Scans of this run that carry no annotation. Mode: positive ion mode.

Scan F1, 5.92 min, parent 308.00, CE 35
175.09 / 9, 180.17 / 4, 202.08 / 27, 208.13 / 7, 209.24 / 10, 244.09 / 82, 245.06 / 9, 265.93 / 45, 280.02 / 100

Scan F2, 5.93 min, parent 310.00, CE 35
175.08 / 4, 177.10 / 5, 202.08 / 8, 204.07 / 17, 208.17 / 4, 209.16 / 5, 210.20 / 3, 225.06 / 2, 240.11 / 2, 244.10 / 26, 246.01 / 67, 247.15 / 7, 268.02 / 49, 281.92 / 100

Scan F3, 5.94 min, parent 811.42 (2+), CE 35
666.16 / 13, 680.18 / 45, 681.00 / 16, 722.69 / 14, 723.55 / 5, 736.78 / 100, 737.40 / 26, 788.42 / 16, 793.62 / 11, 1066.46 / 7, 1164.56 / 8, 1165.47 / 18, 1166.61 / 6, 1222.49 / 7

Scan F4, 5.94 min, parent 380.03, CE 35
311.93 / 100

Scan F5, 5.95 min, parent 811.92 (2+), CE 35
666.09 / 7, 666.92 / 15, 680.51 / 62, 681.34 / 15, 723.43 / 15, 728.49 / 8, 736.81 / 56, 737.51 / 100, 788.87 / 26, 793.93 / 8, 794.55 / 8, 1165.49 / 13, 1166.50 / 19, 1223.59 / 7

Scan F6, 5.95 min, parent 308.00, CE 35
175.09 / 8, 180.19 / 3, 202.02 / 27, 208.12 / 7, 209.09 / 11, 216.19 / 2, 223.00 / 2, 238.05 / 2, 244.05 / 77, 245.15 / 12, 265.92 / 41, 280.00 / 100

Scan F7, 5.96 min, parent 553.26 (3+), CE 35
425.82 / 28, 457.21 / 31, 533.39 / 28, 538.48 / 39, 541.92 / 33, 575.39 / 29, 621.88 / 24, 631.65 / 28, 632.47 / 43, 676.43 / 37, 690.25 / 100, 690.98 / 92, 701.28 / 24, 733.04 / 55

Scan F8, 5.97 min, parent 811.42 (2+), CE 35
666.19 / 14, 680.41 / 62, 722.75 / 14, 723.46 / 5, 727.84 / 6, 736.95 / 100, 788.54 / 23, 793.57 / 7, 1065.58 / 4, 1066.46 / 6, 1164.59 / 9, 1165.58 / 17, 1166.53 / 4, 1222.59 / 7

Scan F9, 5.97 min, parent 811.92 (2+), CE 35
666.22 / 8, 667.00 / 10, 680.16 / 28, 680.96 / 44, 722.76 / 8, 723.49 / 15, 736.69 / 41, 737.43 / 100, 788.71 / 24, 789.45 / 6, 794.12 / 15, 1165.53 / 12, 1166.58 / 17, 1223.61 / 7

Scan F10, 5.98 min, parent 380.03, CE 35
311.96 / 100

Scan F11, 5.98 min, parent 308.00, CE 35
175.03 / 7, 180.20 / 4, 202.05 / 30, 208.17 / 11, 209.20 / 9, 216.16 / 3, 238.05 / 3, 244.05 / 93, 245.06 / 11, 265.95 / 52, 280.03 / 100

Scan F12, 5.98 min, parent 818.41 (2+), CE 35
472.19 / 8, 665.84 / 10, 680.02 / 42, 722.62 / 10, 736.45 / 60, 744.55 / 9, 778.10 / 48, 786.57 / 100, 801.14 / 17, 994.46 / 10, 1065.45 / 13, 1164.46 / 38, 1165.44 / 14, 1221.63 / 13

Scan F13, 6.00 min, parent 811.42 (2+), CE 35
666.30 / 12, 680.18 / 37, 680.96 / 14, 722.82 / 11, 728.11 / 5, 736.92 / 100, 737.98 / 4, 788.46 / 20, 793.65 / 8, 995.37 / 4, 1164.51 / 6, 1165.50 / 14, 1166.62 / 5, 1222.52 / 6

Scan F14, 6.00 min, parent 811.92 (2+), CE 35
666.31 / 10, 667.00 / 14, 680.21 / 28, 680.82 / 49, 681.44 / 12, 723.18 / 20, 736.78 / 53, 737.49 / 100, 788.78 / 24, 794.03 / 13, 1066.55 / 8, 1165.52 / 14, 1166.52 / 17, 1223.53 / 9

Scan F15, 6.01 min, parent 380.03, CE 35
311.90 / 100

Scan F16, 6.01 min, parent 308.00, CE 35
174.93 / 8, 180.13 / 3, 202.09 / 26, 208.12 / 8, 209.22 / 8, 216.17 / 2, 223.00 / 3, 237.99 / 2, 244.03 / 86, 245.11 / 10, 265.91 / 47, 280.09 / 100

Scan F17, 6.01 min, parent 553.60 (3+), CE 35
426.19 / 50, 458.20 / 27, 474.05 / 30, 519.99 / 30, 532.76 / 38, 533.79 / 28, 539.48 / 42, 579.17 / 34, 622.63 / 44, 631.74 / 30, 690.55 / 100, 702.26 / 35, 733.16 / 74, 812.53 / 28

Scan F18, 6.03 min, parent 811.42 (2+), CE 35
666.15 / 12, 666.97 / 4, 680.39 / 57, 722.84 / 11, 736.89 / 100, 788.39 / 13, 789.09 / 5, 793.62 / 10, 995.40 / 5, 1065.36 / 5, 1066.48 / 8, 1164.48 / 7, 1165.55 / 20, 1222.57 / 6

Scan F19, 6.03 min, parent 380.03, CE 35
311.92 / 100

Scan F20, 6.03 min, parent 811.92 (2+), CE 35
666.15 / 7, 666.96 / 11, 680.20 / 25, 680.99 / 39, 722.88 / 7, 723.66 / 10, 737.11 / 100, 737.90 / 16, 788.81 / 17, 794.12 / 9, 1165.49 / 10, 1166.47 / 13, 1222.63 / 5, 1223.50 / 5

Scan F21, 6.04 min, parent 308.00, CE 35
175.07 / 7, 180.14 / 4, 202.08 / 32, 208.11 / 6, 209.19 / 11, 223.08 / 2, 238.09 / 2, 244.05 / 88, 245.07 / 12, 266.01 / 53, 280.01 / 100

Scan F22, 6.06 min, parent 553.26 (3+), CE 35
457.15 / 31, 489.46 / 27, 533.45 / 28, 538.47 / 30, 541.84 / 44, 575.23 / 49, 576.06 / 39, 632.05 / 100, 676.45 / 73, 681.58 / 31, 690.47 / 90, 691.37 / 31, 701.26 / 31, 732.95 / 30

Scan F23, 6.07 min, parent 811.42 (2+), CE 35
666.28 / 11, 680.33 / 62, 722.91 / 16, 727.73 / 4, 736.79 / 100, 737.48 / 20, 788.45 / 22, 793.18 / 6, 794.00 / 6, 1066.48 / 8, 1164.50 / 9, 1165.49 / 16, 1166.49 / 5, 1222.52 / 8

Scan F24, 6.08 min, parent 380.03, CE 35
310.00 / 4, 311.17 / 20, 311.97 / 100

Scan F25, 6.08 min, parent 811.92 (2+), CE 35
665.95 / 7, 667.07 / 15, 679.90 / 7, 680.61 / 48, 681.35 / 11, 723.49 / 12, 737.13 / 100, 738.01 / 23, 788.68 / 10, 794.08 / 10, 1066.45 / 6, 1165.52 / 10, 1166.54 / 14, 1223.58 / 7

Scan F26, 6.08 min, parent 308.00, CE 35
175.02 / 12, 180.18 / 3, 202.06 / 31, 208.09 / 7, 209.19 / 11, 216.12 / 2, 223.04 / 2, 237.99 / 3, 244.07 / 100, 245.11 / 14, 265.96 / 51, 279.97 / 100

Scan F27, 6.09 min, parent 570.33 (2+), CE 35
408.32 / 3, 440.06 / 3, 449.03 / 4, 483.08 / 9, 492.01 / 7, 505.92 / 13, 539.35 / 8, 539.99 / 3, 541.25 / 100, 541.87 / 55, 548.24 / 3, 561.31 / 15, 562.00 / 7

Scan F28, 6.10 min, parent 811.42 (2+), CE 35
666.14 / 14, 680.03 / 21, 680.70 / 46, 722.89 / 16, 727.98 / 8, 736.81 / 100, 737.60 / 20, 788.48 / 27, 793.26 / 5, 794.06 / 7, 1066.44 / 7, 1164.52 / 8, 1165.56 / 20, 1222.49 / 8

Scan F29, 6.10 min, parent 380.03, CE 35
311.01 / 3, 312.00 / 100

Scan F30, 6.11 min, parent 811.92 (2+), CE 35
666.63 / 17, 680.16 / 29, 680.94 / 54, 723.18 / 19, 736.77 / 54, 737.52 / 100, 788.85 / 19, 789.54 / 8, 793.99 / 12, 1067.51 / 7, 1164.64 / 7, 1165.54 / 14, 1166.50 / 19, 1222.69 / 7

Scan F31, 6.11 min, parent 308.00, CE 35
175.05 / 8, 180.16 / 2, 202.12 / 27, 208.09 / 8, 209.12 / 8, 216.03 / 3, 223.03 / 2, 238.04 / 2, 244.08 / 87, 245.17 / 11, 265.95 / 50, 280.07 / 100

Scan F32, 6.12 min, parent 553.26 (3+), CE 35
448.90 / 17, 451.40 / 32, 481.30 / 30, 516.84 / 19, 534.11 / 22, 575.35 / 21, 576.24 / 17, 621.94 / 28, 632.52 / 30, 676.32 / 27, 681.71 / 31, 690.49 / 100, 701.64 / 38, 732.96 / 18

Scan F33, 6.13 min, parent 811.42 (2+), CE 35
666.19 / 16, 679.89 / 18, 680.51 / 43, 722.80 / 17, 728.14 / 10, 736.72 / 100, 737.45 / 26, 788.47 / 27, 794.00 / 8, 1065.45 / 7, 1066.48 / 7, 1164.49 / 11, 1165.46 / 17, 1222.59 / 9

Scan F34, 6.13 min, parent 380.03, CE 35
311.90 / 100

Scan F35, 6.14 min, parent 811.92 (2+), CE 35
666.11 / 6, 666.82 / 9, 680.61 / 52, 681.40 / 8, 723.40 / 11, 728.58 / 7, 737.18 / 100, 737.86 / 14, 788.96 / 16, 794.09 / 10, 1067.58 / 5, 1165.56 / 9, 1166.54 / 14, 1223.58 / 7

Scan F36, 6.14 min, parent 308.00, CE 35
175.12 / 10, 180.08 / 4, 202.01 / 26, 208.14 / 6, 209.20 / 10, 215.99 / 2, 238.03 / 3, 244.06 / 80, 245.09 / 10, 265.92 / 49, 280.01 / 100

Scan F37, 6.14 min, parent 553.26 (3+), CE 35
425.62 / 18, 451.53 / 13, 481.24 / 22, 533.63 / 32, 541.83 / 37, 575.21 / 22, 575.94 / 17, 622.13 / 13, 631.94 / 69, 676.57 / 39, 690.49 / 100, 701.54 / 16, 732.87 / 20, 746.89 / 19

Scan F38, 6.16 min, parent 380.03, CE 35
311.92 / 100

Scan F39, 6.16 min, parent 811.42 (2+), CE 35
533.42 / 6, 666.40 / 16, 680.25 / 42, 681.01 / 14, 722.90 / 15, 736.75 / 100, 737.44 / 34, 788.48 / 22, 793.57 / 7, 1065.48 / 5, 1066.56 / 7, 1164.53 / 8, 1165.53 / 21, 1222.56 / 7

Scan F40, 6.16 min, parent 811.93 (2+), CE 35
666.11 / 6, 680.06 / 21, 680.78 / 30, 681.48 / 8, 736.69 / 28, 737.43 / 100, 780.67 / 7, 788.76 / 22, 793.88 / 7, 794.55 / 10, 802.77 / 8, 1164.85 / 10, 1166.46 / 16, 1223.53 / 9

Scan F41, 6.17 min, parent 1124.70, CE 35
1066.96 / 100

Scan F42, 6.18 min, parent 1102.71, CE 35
485.23 / 34, 486.28 / 78, 664.98 / 100, 666.33 / 58, 1044.27 / 19

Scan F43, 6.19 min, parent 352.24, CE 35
118.30 / 3, 235.12 / 100

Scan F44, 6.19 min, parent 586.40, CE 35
235.20 / 10, 351.80 / 59, 401.37 / 4, 468.15 / 7, 468.78 / 100, 469.43 / 2

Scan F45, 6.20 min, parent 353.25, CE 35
118.17 / 2, 119.43 / 3, 235.17 / 69, 236.21 / 100

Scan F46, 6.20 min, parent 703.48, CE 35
235.06 / 100, 469.02 / 61

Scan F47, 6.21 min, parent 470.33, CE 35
235.08 / 30, 236.21 / 24, 351.83 / 45, 352.92 / 100

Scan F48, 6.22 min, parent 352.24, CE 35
118.24 / 3, 235.12 / 100

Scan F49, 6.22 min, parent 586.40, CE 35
186.48 / 2, 235.26 / 27, 351.33 / 25, 352.09 / 43, 468.27 / 13, 468.89 / 100

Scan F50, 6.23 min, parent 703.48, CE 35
468.97 / 100

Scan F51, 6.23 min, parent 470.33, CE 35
235.14 / 31, 236.22 / 24, 351.87 / 72, 352.97 / 100

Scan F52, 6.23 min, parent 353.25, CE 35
118.26 / 3, 119.12 / 3, 235.14 / 90, 236.22 / 100

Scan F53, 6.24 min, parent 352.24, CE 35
118.30 / 2, 235.20 / 100

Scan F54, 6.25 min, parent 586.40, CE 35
235.21 / 13, 341.32 / 4, 351.67 / 80, 468.30 / 19, 468.92 / 100

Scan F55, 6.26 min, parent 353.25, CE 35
118.36 / 3, 235.09 / 63, 236.17 / 100

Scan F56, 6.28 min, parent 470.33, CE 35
235.17 / 17, 236.20 / 33, 351.82 / 40, 352.86 / 100, 406.58 / 5

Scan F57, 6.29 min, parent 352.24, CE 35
118.26 / 2, 235.11 / 100

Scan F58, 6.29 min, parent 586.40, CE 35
235.17 / 11, 351.43 / 16, 352.11 / 29, 468.83 / 100, 493.31 / 3, 567.42 / 5

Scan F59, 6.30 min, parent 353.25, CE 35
118.34 / 2, 235.11 / 50, 236.21 / 100, 308.04 / 2

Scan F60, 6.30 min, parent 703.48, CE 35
351.70 / 65, 354.18 / 65, 480.12 / 51, 522.93 / 29, 534.25 / 65, 582.79 / 98, 586.25 / 100, 614.55 / 85, 642.96 / 39, 667.07 / 19

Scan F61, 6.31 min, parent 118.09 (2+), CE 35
58.39 / 62, 59.34 / 100, 118.08 / 5

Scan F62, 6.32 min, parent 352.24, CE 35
118.26 / 4, 235.17 / 100

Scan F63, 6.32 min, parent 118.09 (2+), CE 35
58.29 / 100, 59.31 / 98, 72.39 / 2, 118.06 / 8

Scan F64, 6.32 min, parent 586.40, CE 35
235.32 / 14, 312.23 / 8, 322.57 / 7, 335.13 / 10, 336.41 / 51, 351.97 / 49, 356.41 / 17, 406.04 / 36, 424.00 / 4, 447.22 / 17, 468.28 / 8, 469.05 / 100, 470.88 / 16, 493.67 / 10

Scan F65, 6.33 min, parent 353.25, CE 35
131.54 / 7, 155.21 / 9, 185.06 / 6, 235.23 / 100, 236.15 / 85, 249.26 / 7, 271.14 / 7, 272.40 / 20, 307.35 / 71, 308.24 / 23, 312.00 / 7, 321.05 / 11, 335.13 / 25, 344.19 / 12

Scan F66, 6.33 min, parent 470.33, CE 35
235.16 / 33, 235.89 / 22, 236.52 / 9, 302.11 / 3, 308.16 / 4, 352.23 / 81, 352.95 / 100, 452.33 / 4, 453.07 / 12

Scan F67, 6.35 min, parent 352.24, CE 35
235.18 / 100, 249.12 / 5, 267.17 / 2

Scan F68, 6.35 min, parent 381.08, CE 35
201.08 / 97, 219.12 / 83, 247.07 / 4, 311.83 / 36, 312.93 / 100, 371.19 / 5

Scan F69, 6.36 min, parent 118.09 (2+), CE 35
58.47 / 100, 59.32 / 89

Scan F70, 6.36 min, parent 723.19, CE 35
440.67 / 100, 453.16 / 52

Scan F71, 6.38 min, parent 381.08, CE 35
201.11 / 92, 219.12 / 86, 311.93 / 43, 313.00 / 100, 362.21 / 2, 363.91 / 3

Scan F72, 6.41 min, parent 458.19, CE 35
134.43 / 81, 242.13 / 15, 288.84 / 13, 296.13 / 35, 306.62 / 100, 422.31 / 62

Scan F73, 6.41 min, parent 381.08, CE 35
114.93 / 3, 201.01 / 84, 219.15 / 79, 231.18 / 2, 312.09 / 37, 313.02 / 100

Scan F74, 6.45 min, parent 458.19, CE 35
277.67 / 67, 278.41 / 18, 295.99 / 100, 324.66 / 17

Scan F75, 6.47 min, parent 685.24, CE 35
649.13 / 100

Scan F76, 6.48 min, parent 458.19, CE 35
277.94 / 41, 289.17 / 46, 295.93 / 100, 439.32 / 51

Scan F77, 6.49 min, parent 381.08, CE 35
201.09 / 100, 219.12 / 99, 305.12 / 3, 311.84 / 75, 313.02 / 73, 363.47 / 4

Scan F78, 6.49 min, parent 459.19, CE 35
297.22 / 61, 384.09 / 100

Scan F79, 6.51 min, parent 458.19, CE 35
134.16 / 13, 145.49 / 100, 192.49 / 30, 277.40 / 27, 278.08 / 85, 295.94 / 29, 325.06 / 35, 412.21 / 42

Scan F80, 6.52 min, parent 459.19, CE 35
227.33 / 65, 441.92 / 100

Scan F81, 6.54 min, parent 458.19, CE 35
134.32 / 100, 276.52 / 41, 296.15 / 30, 325.00 / 20, 398.28 / 12, 409.95 / 27

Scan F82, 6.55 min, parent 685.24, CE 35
543.18 / 100

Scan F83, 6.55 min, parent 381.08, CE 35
162.43 / 3, 201.01 / 83, 219.08 / 56, 312.11 / 55, 313.10 / 100, 362.88 / 2

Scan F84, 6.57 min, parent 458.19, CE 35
134.27 / 69, 150.40 / 100, 277.25 / 37, 439.94 / 56

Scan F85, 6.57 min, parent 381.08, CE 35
201.07 / 38, 219.01 / 39, 311.88 / 23, 312.95 / 100, 335.22 / 2, 363.28 / 9

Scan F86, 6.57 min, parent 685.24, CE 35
195.12 / 96, 309.59 / 60, 325.15 / 100

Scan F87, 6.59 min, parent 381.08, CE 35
201.05 / 70, 219.09 / 75, 312.03 / 53, 313.10 / 100, 363.14 / 7

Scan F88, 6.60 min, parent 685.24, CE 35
325.18 / 43, 326.10 / 100, 429.92 / 29, 505.93 / 19, 621.41 / 21

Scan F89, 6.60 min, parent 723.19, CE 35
219.21 / 20, 342.86 / 24, 440.74 / 100, 565.26 / 12, 578.61 / 56, 665.91 / 30

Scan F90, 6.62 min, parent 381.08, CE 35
201.09 / 72, 219.00 / 71, 264.70 / 7, 311.98 / 48, 313.01 / 100, 333.11 / 5, 337.22 / 5, 363.32 / 7

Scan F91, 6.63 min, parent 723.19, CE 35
219.22 / 100, 343.76 / 84, 381.19 / 34, 441.33 / 75, 582.09 / 46, 639.15 / 27

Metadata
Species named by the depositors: Spinacia oleracea
Mass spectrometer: LTQ-FT (Thermo Fisher Scientific)
Sample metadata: cultivar: Kurohaminstarland; organism: Spinacia oleracea; tissue: leaf
Project: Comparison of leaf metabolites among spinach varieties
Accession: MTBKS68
